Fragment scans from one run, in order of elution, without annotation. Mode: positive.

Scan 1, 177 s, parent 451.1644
- s (> 25 %): 395.031	387.101	433.078

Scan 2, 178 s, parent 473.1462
- s (> 25 %): 409.120	455.207	417.015
- m (5–25 %): 410.150	456.188	431.838	413.296	437.343	284.990	454.181	427.167	415.096	307.170
- w (≤ 5 %): 418.070	313.226	373.182	439.183	267.006

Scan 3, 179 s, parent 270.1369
- s (> 25 %): 270.136	229.924
- m (5–25 %): 210.186	239.919	200.102	252.130	227.212	252.207
- w (≤ 5 %): 198.906	130.055	223.814

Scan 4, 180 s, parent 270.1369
- s (> 25 %): 227.117	252.151
- m (5–25 %): 253.147	210.247	138.953	212.177	103.073	119.993	235.189	234.295	194.883	167.986	207.026	213.182	200.137	209.060	222.122
- w (≤ 5 %): 192.145

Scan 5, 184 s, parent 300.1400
- s (> 25 %): 283.096	282.186
- m (5–25 %): 218.055	259.208	223.181	267.939	187.239	238.094	185.132
- w (≤ 5 %): 85.986	221.965	272.044	170.827	212.104	119.016	139.004	239.264	159.922

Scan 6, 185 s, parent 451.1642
- s (> 25 %): 395.025	387.121	433.087
- w (≤ 5 %): 331.096	377.007

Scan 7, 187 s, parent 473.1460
- s (> 25 %): 409.151
- m (5–25 %): 410.187	455.366	373.273	417.074	454.534	413.342	456.230
- w (≤ 5 %): 415.057	375.208	371.196	311.100	427.477	437.431	395.279	426.356	401.185	431.816

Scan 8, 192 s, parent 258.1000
- s (> 25 %): 241.176	240.181	99.031	215.933
- m (5–25 %): 160.132	188.179	223.281	213.184	199.245	225.859	168.050	214.155	170.048	171.795	221.843	194.057	165.003	179.006

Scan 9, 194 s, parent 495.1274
- s (> 25 %): 477.293	439.242	476.310
- m (5–25 %): 435.060	478.131	459.288	397.172	435.899	437.277	393.399	375.261	409.304	453.004	349.241	449.205	445.277	373.319	251.140

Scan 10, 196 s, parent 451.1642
- s (> 25 %): 395.006	387.102	433.061
- w (≤ 5 %): 331.066	377.041

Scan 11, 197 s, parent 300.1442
- s (> 25 %): 283.166	282.196	241.104	99.042
- m (5–25 %): 254.190	268.285	171.105	264.329	272.209	236.278	214.823	240.105
- w (≤ 5 %): 258.934	181.187	210.030	177.099	167.935	283.999

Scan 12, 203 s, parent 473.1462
- s (> 25 %): 409.158	455.400
- m (5–25 %): 417.201	410.105	454.461	437.340	431.855	375.232	456.273	413.118	395.360	415.365	317.228	341.147	371.327	343.225	413.952	465.206

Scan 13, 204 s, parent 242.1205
- s (> 25 %): 200.173	224.163	225.105	182.122
- m (5–25 %): 196.034	206.246	210.185	207.178	201.034	152.105	214.075	129.102	183.133
- w (≤ 5 %): 124.139	141.082	103.012	170.183	85.011

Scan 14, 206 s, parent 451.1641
- s (> 25 %): 395.077	387.172	433.127
- w (≤ 5 %): 331.097

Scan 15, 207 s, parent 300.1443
- s (> 25 %): 283.088	282.061
- m (5–25 %): 114.064	123.014	168.201	268.753	164.951	199.117	238.269	258.045	223.085	133.944	213.046	183.206
- w (≤ 5 %): 255.104	209.214	241.025	160.980

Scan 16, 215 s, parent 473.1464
- s (> 25 %): 409.163	455.302
- m (5–25 %): 437.347	417.139	410.191	431.921	413.137	454.384
- w (≤ 5 %): 413.870	429.277	456.257	419.303	267.055	415.263	371.206	441.268	209.098	427.291

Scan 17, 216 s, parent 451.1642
- s (> 25 %): 394.995	387.096	433.031
- w (≤ 5 %): 331.052

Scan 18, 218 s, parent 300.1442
- s (> 25 %): 282.159	283.212
- m (5–25 %): 200.157	168.061	226.258	138.170	141.994	239.261	258.150	264.163	225.259	259.131	241.147	156.184	268.261	113.059	244.256
- w (≤ 5 %): 146.089

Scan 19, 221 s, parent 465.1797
- s (> 25 %): 433.121	409.104	387.179
- m (5–25 %): 447.326
- w (≤ 5 %): 331.190	377.066	429.316	386.444

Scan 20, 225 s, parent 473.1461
- s (> 25 %): 409.182	455.351	437.270
- m (5–25 %): 417.124	410.275	454.311	419.322	427.380	375.382	415.273	429.364	456.354	391.232	267.046
- w (≤ 5 %): 379.282	431.768	371.267	357.207

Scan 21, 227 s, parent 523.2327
- s (> 25 %): 465.070
- m (5–25 %): 505.228	504.523	424.969	463.241
- w (≤ 5 %): 451.372	487.265	479.268	477.360	391.295	406.828	491.035	506.269

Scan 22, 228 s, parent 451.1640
- s (> 25 %): 395.044	387.145	433.071
- w (≤ 5 %): 331.074	377.036

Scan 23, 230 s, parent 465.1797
- s (> 25 %): 433.088	387.141	409.040
- w (≤ 5 %): 331.152	377.019	447.261

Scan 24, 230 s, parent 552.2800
- s (> 25 %): 471.761	391.795	489.772
- m (5–25 %): 465.178	433.155	387.193	409.116	102.128
- w (≤ 5 %): 505.756	179.156	229.012	503.462	109.885	535.290

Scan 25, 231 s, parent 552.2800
- s (> 25 %): 465.093	534.286
- m (5–25 %): 533.338	494.287	535.218	327.218	552.275	516.331
- w (≤ 5 %): 491.256	542.912	464.283	361.305	492.147	496.165	239.174	518.607	283.174	431.149

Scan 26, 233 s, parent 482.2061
- s (> 25 %): 339.251	402.834
- m (5–25 %): 340.255	482.203	387.199	164.929	243.178	274.712	151.120	238.261

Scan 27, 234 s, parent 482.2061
- s (> 25 %): 465.164
- m (5–25 %): 464.354	419.249	339.255	401.262
- w (≤ 5 %): 463.323	451.124	447.253	245.074

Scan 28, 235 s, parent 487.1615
- s (> 25 %): 469.265
- m (5–25 %): 455.207	451.256	431.214	468.311	443.384	413.148	373.190	441.350
- w (≤ 5 %): 427.281	403.046	253.265	367.226	428.909

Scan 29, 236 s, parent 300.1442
- s (> 25 %): 283.169
- m (5–25 %): 282.202
- w (≤ 5 %): 264.121	240.192	168.054	155.960	256.109	226.234	255.226

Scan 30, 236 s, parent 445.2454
- s (> 25 %): 445.247	427.319	409.311
- m (5–25 %): 399.326	343.132	300.145	364.835	385.309	341.018	145.103	284.870	301.147	329.247	181.079	255.119	95.085	315.994	340.786

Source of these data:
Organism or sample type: Homo sapiens
Mass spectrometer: LTQ Velos ETD
Clinical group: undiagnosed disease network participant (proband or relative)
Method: LC-MS/MS lipidomics positive mode
Material: blood plasma
Project: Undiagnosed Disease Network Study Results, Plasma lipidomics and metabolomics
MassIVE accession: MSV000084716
